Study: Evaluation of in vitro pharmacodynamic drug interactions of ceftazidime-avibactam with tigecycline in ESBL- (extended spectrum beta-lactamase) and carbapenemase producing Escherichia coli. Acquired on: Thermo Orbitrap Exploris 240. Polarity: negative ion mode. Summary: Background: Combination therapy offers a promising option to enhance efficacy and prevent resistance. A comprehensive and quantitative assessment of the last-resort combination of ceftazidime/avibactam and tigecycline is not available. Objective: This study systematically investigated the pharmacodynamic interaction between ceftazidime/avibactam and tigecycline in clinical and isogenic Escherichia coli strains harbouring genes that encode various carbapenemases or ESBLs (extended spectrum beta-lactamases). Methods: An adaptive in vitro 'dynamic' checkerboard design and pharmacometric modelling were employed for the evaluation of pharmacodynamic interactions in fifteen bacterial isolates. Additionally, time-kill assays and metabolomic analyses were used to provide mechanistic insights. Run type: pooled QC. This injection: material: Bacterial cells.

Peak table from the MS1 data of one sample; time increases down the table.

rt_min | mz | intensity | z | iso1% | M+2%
8.93 | 826.0184 | 4.2e5 | - | - | -
8.93 | 468.8927 | 3.0e5 | - | - | -
8.93 | 718.0460 | 3.0e5 | - | - | -
8.93 | 866.0306 | 2.0e5 | - | - | -
8.94 | 498.0558 | 4.6e5 | - | - | -
8.94 | 158.9392 | 3.7e5 | - | - | -
8.94 | 469.1697 | 2.5e5 | - | - | -
8.96 | 170.0436 | 8.4e5 | - | - | -
8.96 | 88.0404 | 6.6e5 | - | - | -
8.96 | 809.0211 | 2.6e5 | - | - | -
8.96 | 574.9933 | 2.2e5 | - | - | -
8.98 | 174.0507 | 2.2e6 | - | - | -
8.98 | 420.0603 | 1.2e6 | - | - | -
8.98 | 584.0658 | 6.0e5 | - | - | -
8.98 | 223.0129 | 4.2e5 | - | - | -
8.98 | 334.0496 | 3.6e5 | - | - | -
8.98 | 748.0708 | 2.9e5 | - | - | -
8.98 | 293.0116 | 1.7e5 | - | - | -
8.99 | 92.0476 | 1.5e6 | - | - | -
8.99 | 502.0629 | 1.0e6 | - | - | -
8.99 | 338.0570 | 9.6e5 | - | - | -
8.99 | 666.0684 | 5.6e5 | - | - | -
8.99 | 256.0538 | 5.2e5 | - | - | -
8.99 | 252.0465 | 1.4e5 | - | - | -
9.00 | 416.0533 | 4.7e5 | - | - | -
9.00 | 172.9580 | 3.1e5 | - | - | -
9.00 | 580.0584 | 2.5e5 | - | - | -
9.00 | 656.9961 | 1.9e5 | - | - | -
9.00 | 82.0029 | 1.9e5 | - | - | -
9.00 | 529.0371 | 1.6e5 | - | - | -
9.01 | 143.0236 | 3.2e5 | - | - | -
9.01 | 463.0128 | 1.4e5 | - | - | -
9.02 | 196.9945 | 4.4e5 | - | - | -
9.02 | 662.0612 | 1.7e5 | - | - | -
9.03 | 141.0136 | 1.8e6 | - | - | -
9.03 | 427.0191 | 2.2e5 | - | - | -
9.03 | 345.0159 | 2.1e5 | - | - | -
9.03 | 472.0040 | 2.1e5 | - | - | -
9.03 | 509.0218 | 2.1e5 | - | - | -
9.03 | 143.0237 | 1.5e5 | - | - | -
9.03 | 554.0071 | 1.1e5 | - | - | -
9.04 | 179.0383 | 5.2e5 | - | - | -
9.04 | 649.0090 | 5.2e5 | - | - | -
9.04 | 387.0139 | 4.2e5 | - | - | -
9.04 | 223.0136 | 1.9e5 | - | - | -
9.04 | 569.0926 | 1.6e5 | - | - | -
9.04 | 552.9907 | 1.2e5 | - | - | -
9.04 | 404.0039 | 1.1e5 | - | - | -
9.04 | 115.0402 | 1.0e5 | - | - | -
9.04 | 119.0730 | 9.8e4 | - | - | -
9.05 | 140.9944 | 1.2e6 | - | - | -
9.05 | 141.0405 | 9.2e5 | - | - | -
9.05 | 304.9524 | 1.8e5 | - | - | -
9.06 | 61.9884 | 1.4e6 | - | - | -
9.06 | 320.9971 | 4.3e5 | - | - | -
9.06 | 147.9467 | 1.7e5 | - | - | -
9.06 | 244.0552 | 1.7e5 | - | - | -
9.06 | 824.0272 | 1.3e5 | - | - | -
9.06 | 410.9880 | 1.3e5 | - | - | -
9.07 | 241.0808 | 1.0e6 | - | - | -
9.07 | 141.0394 | 9.2e5 | - | - | -
9.07 | 159.0777 | 8.0e5 | - | - | -
9.07 | 390.0011 | 3.3e5 | - | - | -
9.07 | 323.0840 | 2.9e5 | - | - | -
9.07 | 405.0872 | 2.7e5 | - | - | -
9.07 | 487.0899 | 1.7e5 | - | - | -
9.07 | 381.0100 | 1.4e5 | - | - | -
9.07 | 387.0050 | 1.2e5 | - | - | -
9.07 | 568.0095 | 1.2e5 | - | - | -
9.07 | 269.2124 | 8.6e4 | - | - | -
9.08 | 143.9915 | 8.7e5 | - | - | -
9.08 | 156.9124 | 2.0e5 | - | - | -
9.08 | 388.9851 | 1.5e5 | - | - | -
9.08 | 348.9664 | 1.2e5 | - | - | -
9.09 | 61.0182 | 2.1e6 | - | - | -
9.09 | 61.9884 | 1.4e6 | - | - | -
9.09 | 136.8630 | 1.1e5 | - | - | -
9.09 | 119.0351 | 9.9e4 | - | - | -
9.09 | 134.0474 | 9.7e4 | - | - | -
9.10 | 223.0273 | 1.5e5 | - | - | -
9.10 | 236.9714 | 8.8e4 | - | - | -
9.11 | 137.1046 | 1.6e5 | - | - | -
9.11 | 430.9695 | 9.9e4 | - | - | -
9.11 | 238.9940 | 8.5e4 | - | - | -
9.12 | 614.0825 | 3.2e5 | - | - | -
9.12 | 449.0737 | 9.4e4 | - | - | -
9.12 | 778.0888 | 8.8e4 | - | - | -
9.14 | 272.0550 | 1.2e5 | - | - | -
9.14 | 206.0387 | 8.4e4 | - | - | -
9.14 | 263.1047 | 8.4e4 | - | - | -
9.15 | 207.0421 | 9.9e5 | - | - | -
9.15 | 532.0799 | 6.3e5 | 1 | 11 | -
9.16 | 368.0742 | 1.2e6 | - | - | -
9.16 | 450.0771 | 1.0e6 | 1 | 8 | -
9.16 | 267.1181 | 6.7e5 | - | - | -
9.16 | 203.0643 | 2.7e5 | - | - | -
9.16 | 200.0542 | 2.6e5 | - | - | -
9.16 | 696.0855 | 1.9e5 | 1 | 21 | -
9.16 | 436.0615 | 1.9e5 | - | - | -
9.16 | 600.0669 | 1.5e5 | - | - | -
9.17 | 286.0707 | 9.0e5 | 1 | 6 | -
9.17 | 136.8633 | 1.7e5 | - | - | -
9.17 | 354.0585 | 1.6e5 | - | - | -
9.17 | 299.0064 | 1.3e5 | - | - | -
9.18 | 118.0511 | 2.4e5 | - | - | -
9.18 | 240.9698 | 1.3e5 | - | - | -
9.18 | 180.0232 | 9.9e4 | - | - | -
9.19 | 190.0520 | 3.5e5 | - | - | -
9.19 | 76.0315 | 2.7e5 | - | - | -
9.19 | 121.0612 | 2.4e5 | - | - | -
9.19 | 518.0645 | 1.4e5 | - | - | -
9.19 | 282.0573 | 1.0e5 | - | - | -
9.20 | 328.1258 | 8.5e4 | - | - | -
9.21 | 61.9884 | 1.6e6 | - | - | -
9.21 | 140.9930 | 1.9e5 | - | - | -
9.21 | 251.0594 | 1.4e5 | - | - | -
9.22 | 85.0295 | 3.6e5 | - | - | -
9.22 | 352.2136 | 2.3e5 | - | - | -
9.22 | 223.0273 | 1.8e5 | - | - | -
9.22 | 266.0744 | 1.6e5 | - | - | -
9.22 | 375.1794 | 9.3e4 | 1 | 33 | -
9.24 | 119.0171 | 6.6e5 | - | - | -
9.24 | 585.3433 | 2.7e5 | 1 | 36 | -
9.24 | 258.1824 | 2.2e5 | - | - | -
9.24 | 221.1548 | 1.1e5 | - | - | -
9.24 | 253.1447 | 9.4e4 | - | - | -
9.25 | 367.0892 | 2.0e5 | - | - | -
9.25 | 688.4921 | 1.1e5 | 1 | 48 | -
9.25 | 167.0328 | 1.0e5 | - | - | -
9.26 | 140.9945 | 3.6e5 | - | - | -
9.26 | 307.0677 | 3.4e5 | 1 | 13 | -
9.26 | 448.1502 | 1.2e5 | - | - | -
9.26 | 453.1258 | 1.0e5 | - | - | -
9.27 | 61.9884 | 1.6e6 | - | - | -
9.27 | 222.0304 | 2.2e5 | - | - | -
9.28 | 303.0340 | 1.5e5 | - | - | -
9.28 | 121.0886 | 9.2e4 | - | - | -
9.29 | 61.0182 | 2.1e6 | - | - | -
9.29 | 73.0296 | 3.7e5 | - | - | -
9.29 | 323.0447 | 3.0e5 | - | - | -
9.29 | 493.0846 | 9.6e4 | 1 | 25 | -
9.30 | 141.0406 | 3.0e5 | - | - | -
9.30 | 140.9944 | 2.9e5 | - | - | -
9.31 | 425.0590 | 9.1e4 | - | - | -
9.33 | 203.0233 | 9.9e4 | - | - | -
9.35 | 140.9948 | 2.7e5 | - | - | -
9.36 | 61.9884 | 2.0e6 | - | - | -
9.36 | 122.0646 | 1.3e6 | - | - | -
9.37 | 83.0252 | 3.9e5 | - | - | -
9.38 | 234.9760 | 1.3e5 | - | - | -
9.39 | 143.9916 | 5.9e5 | - | - | -
9.40 | 119.0172 | 4.8e5 | - | - | -
9.41 | 132.8680 | 1.1e6 | - | - | -
9.41 | 158.9393 | 3.6e5 | - | - | -
9.45 | 146.9661 | 1.7e6 | - | - | -
9.45 | 141.0407 | 1.8e5 | - | - | -
9.47 | 129.9760 | 1.9e5 | - | - | -
9.48 | 122.0647 | 5.9e5 | - | - | -
9.49 | 137.1047 | 1.3e5 | - | - | -
9.50 | 156.9910 | 9.7e5 | - | - | -
9.52 | 61.0182 | 2.1e6 | - | - | -
9.52 | 83.0252 | 4.8e5 | - | - | -
9.52 | 247.8432 | 9.0e4 | - | - | -
9.59 | 61.0181 | 2.0e6 | - | - | -
9.62 | 179.0383 | 1.5e5 | - | - | -
9.62 | 141.0402 | 1.4e5 | - | - | -
9.63 | 141.0391 | 1.2e5 | - | - | -
9.67 | 89.0245 | 4.6e5 | - | - | -
9.67 | 225.7960 | 2.8e5 | - | - | -
9.68 | 142.0204 | 8.6e5 | - | - | -
9.69 | 223.7985 | 5.6e5 | - | - | -
9.69 | 125.8993 | 2.5e5 | - | - | -
9.71 | 132.8680 | 1.8e6 | - | - | -
9.71 | 221.8007 | 4.5e5 | - | - | -
9.72 | 123.9022 | 8.6e5 | - | - | -
9.72 | 136.8634 | 4.7e5 | - | - | -
9.72 | 83.0252 | 4.5e5 | - | - | -
9.72 | 73.0296 | 3.5e5 | - | - | -
9.72 | 155.0019 | 2.9e5 | - | - | -
9.73 | 119.9471 | 2.0e5 | - | - | -
9.75 | 156.9911 | 6.8e5 | - | - | -
9.75 | 140.9947 | 9.7e4 | - | - | -
9.77 | 172.9581 | 2.7e5 | - | - | -
9.78 | 83.0252 | 4.8e5 | - | - | -
9.78 | 159.0317 | 3.7e5 | - | - | -
9.78 | 73.0296 | 3.7e5 | - | - | -
9.78 | 74.0248 | 2.6e5 | - | - | -
9.78 | 162.0063 | 2.1e5 | - | - | -
9.78 | 293.0287 | 8.6e4 | - | - | -
9.78 | 174.0022 | 8.4e4 | 1 | 22 | -
9.79 | 77.0286 | 1.6e6 | - | - | -
9.79 | 132.8680 | 1.5e6 | - | - | -
9.79 | 89.0245 | 4.8e5 | - | - | -
9.80 | 320.0477 | 1.2e5 | - | - | -
9.80 | 388.0744 | 1.1e5 | - | - | -
9.82 | 83.0252 | 5.1e5 | - | - | -
9.82 | 136.8634 | 3.6e5 | - | - | -
9.86 | 89.0245 | 5.2e5 | - | - | -
9.87 | 132.8680 | 1.8e6 | - | - | -
9.88 | 145.0620 | 9.8e5 | 1 | 5 | 1
